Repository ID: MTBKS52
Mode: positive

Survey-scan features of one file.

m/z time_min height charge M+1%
140.976 2.25 7.0e0 - -
201.016 2.26 1.7e1 - -
145.972 2.26 7.9e0 - -
128.959 2.28 2.8e1 - -
107.070 2.28 7.2e0 - -
221.090 2.28 4.1e0 - -
110.020 2.29 7.1e0 - -
538.137 2.30 3.2e1 - -
322.097 2.30 4.7e0 - -
638.204 2.31 5.1e0 - -
102.022 2.34 6.1e0 - -
115.971 2.35 9.3e0 - -
120.085 2.35 9.1e0 - -
155.013 2.36 3.1e1 - -
114.973 2.36 1.1e1 - -
130.053 2.36 4.1e0 - -
111.021 2.38 1.6e1 - -
130.019 2.38 8.1e0 - -
107.071 2.38 5.1e0 - -
139.968 2.40 1.0e1 - -
145.936 2.40 6.3e0 - -
112.020 2.40 5.1e0 - -
162.029 2.43 9.1e0 - -
223.070 2.43 6.2e0 - -
201.016 2.44 1.0e1 - -
143.971 2.44 9.1e0 - -
100.510 2.44 8.1e0 - -
112.961 2.44 5.9e0 - -
135.954 2.45 6.2e0 - -
241.885 2.45 4.5e0 - -
115.973 2.46 6.1e0 - -
155.008 2.47 2.9e1 - -
114.974 2.47 7.1e0 - -
142.956 2.48 7.1e0 - -
112.023 2.48 6.1e0 - -
130.974 2.49 3.9e1 - -
171.158 2.49 7.1e0 - -
138.984 2.49 4.1e0 - -
155.003 2.49 2.0e1 - -
195.123 2.49 6.1e0 - -
219.978 2.52 4.0e1 - -
318.180 2.54 7.1e0 - -
102.019 2.54 4.3e0 - -
103.059 2.55 3.7e1 - -
434.166 2.56 2.4e1 - -
107.053 2.56 8.4e0 - -
111.024 2.57 1.9e1 - -
142.970 2.59 9.1e0 - -
115.969 2.59 9.1e0 - -
100.512 2.60 8.1e0 - -
434.182 2.60 2.7e1 - -
137.068 2.60 2.2e1 - -
338.117 2.60 1.8e1 - -
185.985 2.60 1.3e1 - -
260.165 2.61 5.1e0 - -
126.960 2.61 4.1e0 - -
368.108 2.62 2.8e1 - -
130.970 2.62 2.6e1 - -
201.012 2.63 1.3e1 - -
359.237 2.63 7.1e0 - -
215.142 2.64 8.1e0 - -
107.072 2.65 5.1e0 - -
132.107 2.66 8.4e0 - -
143.962 2.67 1.2e1 - -
171.067 2.67 6.1e0 - -
115.114 2.68 4.1e0 - -
282.173 2.69 6.1e0 - -
156.020 2.71 4.1e0 - -
308.105 2.71 3.0e1 - -
111.026 2.71 1.7e1 - -
184.105 2.71 1.2e1 - -
120.082 2.71 6.1e0 - -
404.168 2.72 3.5e1 - -
128.955 2.72 2.4e1 - -
422.175 2.72 1.7e1 - -
137.969 2.72 6.1e0 - -
186.965 2.73 1.7e1 - -
155.005 2.76 3.8e1 - -
111.992 2.77 1.0e1 - -
158.087 2.77 9.1e0 - -
126.966 2.78 5.1e0 - -
260.172 2.79 3.2e1 - -
243.141 2.79 1.5e1 - -
111.022 2.80 2.0e1 - -
201.017 2.81 1.8e1 - -
120.082 2.81 1.0e1 - -
112.016 2.82 1.3e1 - -
155.008 2.83 2.8e1 - -
128.958 2.83 2.7e1 - -
112.960 2.83 5.1e0 - -
130.972 2.84 3.3e1 - -
114.985 2.84 7.9e0 - -
100.511 2.84 6.1e0 - -
139.988 2.88 6.4e0 - -
107.073 2.88 5.1e0 - -
100.015 2.89 4.1e0 - -
130.974 2.91 2.8e1 - -
115.969 2.91 8.1e0 - -
155.007 2.92 3.3e1 - -
128.954 2.92 2.8e1 - -
142.975 2.92 1.0e1 - -
156.977 2.92 4.1e0 - -
114.976 2.95 8.1e0 - -
102.096 2.98 2.7e1 - -
111.027 2.98 1.8e1 - -
128.960 2.99 3.2e1 - -
100.511 2.99 8.1e0 - -
117.961 3.00 5.1e0 - -
236.938 3.03 4.1e0 - -
130.971 3.04 3.4e1 - -
112.023 3.04 7.1e0 - -
502.135 3.05 2.1e1 - -
117.951 3.07 5.1e0 - -
198.011 3.08 1.3e1 - -
145.965 3.09 9.1e0 - -
229.163 3.10 3.5e1 - -
156.013 3.10 7.4e0 - -
193.926 3.11 5.1e0 - -
183.977 3.12 4.1e0 - -
139.020 3.13 5.1e0 - -
169.986 3.14 1.2e1 - -
112.016 3.14 8.1e0 - -
111.526 3.14 4.1e0 - -
100.515 3.15 5.1e0 - -
115.971 3.18 8.1e0 - -
143.967 3.19 8.1e0 - -
146.067 3.20 2.8e1 - -
209.098 3.20 1.5e1 - -
158.008 3.20 1.0e1 - -
377.202 3.22 5.1e0 - -
112.022 3.23 1.1e1 - -
110.023 3.23 9.1e0 - -
177.067 3.24 7.0e0 - -
186.965 3.26 1.9e1 - -
110.528 3.26 5.1e0 - -
217.099 3.26 4.1e0 - -
130.010 3.26 5.1e0 - -
186.967 3.30 2.7e1 - -
130.974 3.31 3.5e1 - -
112.964 3.31 6.1e0 - -
126.965 3.31 4.1e0 - -
383.122 3.31 1.2e1 - -
155.006 3.32 3.7e1 - -
111.984 3.32 1.1e1 - -
159.964 3.33 7.6e0 - -
166.096 3.33 5.1e0 - -
261.155 3.34 4.0e1 - -
757.245 3.34 3.3e1 - -
114.979 3.34 8.7e0 - -
100.512 3.34 7.1e0 - -
102.098 3.36 2.6e1 - -
730.187 3.37 4.3e1 - -
145.942 3.37 1.1e1 - -
139.972 3.37 9.5e0 - -
114.099 3.38 8.1e0 - -
599.173 3.39 2.0e1 - -
149.957 3.39 6.1e0 - -
155.012 3.41 2.2e1 - -
158.008 3.41 1.0e1 - -
143.967 3.42 1.0e1 - -
241.890 3.42 4.1e0 - -
743.208 3.43 7.1e0 - -
245.008 3.43 5.1e0 - -
102.095 3.45 2.3e1 - -
447.240 3.47 5.1e0 - -
102.011 3.48 4.9e0 - -
114.975 3.48 1.1e1 - -
142.961 3.48 7.1e0 - -
100.512 3.48 6.1e0 - -
156.020 3.48 5.1e0 - -
107.072 3.49 5.1e0 - -
436.204 3.50 1.6e1 - -
117.970 3.50 4.3e0 - -
128.957 3.51 4.1e1 - -
169.983 3.51 1.1e1 - -
556.206 3.52 5.1e0 - -
115.970 3.55 8.1e0 - -
155.008 3.56 3.5e1 - -
263.144 3.56 9.3e0 - -
437.189 3.57 6.2e0 - -
114.977 3.58 9.1e0 - -
201.014 3.59 1.4e1 - -
1214.221 3.60 3.4e1 - -
349.197 3.60 1.4e1 - -
169.987 3.61 6.1e0 - -
185.990 3.62 1.3e1 - -
117.959 3.64 6.0e0 - -
727.223 3.64 2.9e1 - -
100.514 3.64 7.1e0 - -
111.023 3.65 2.6e1 - -
186.967 3.65 2.0e1 - -
467.128 3.66 4.4e1 - -
130.973 3.66 3.5e1 - -
520.012 3.66 5.1e0 - -
142.970 3.67 1.0e1 - -
293.122 3.68 1.5e1 - -
110.020 3.68 1.2e1 - -
143.964 3.68 9.1e0 - -
102.097 3.69 2.8e1 - -
159.968 3.69 8.1e0 - -
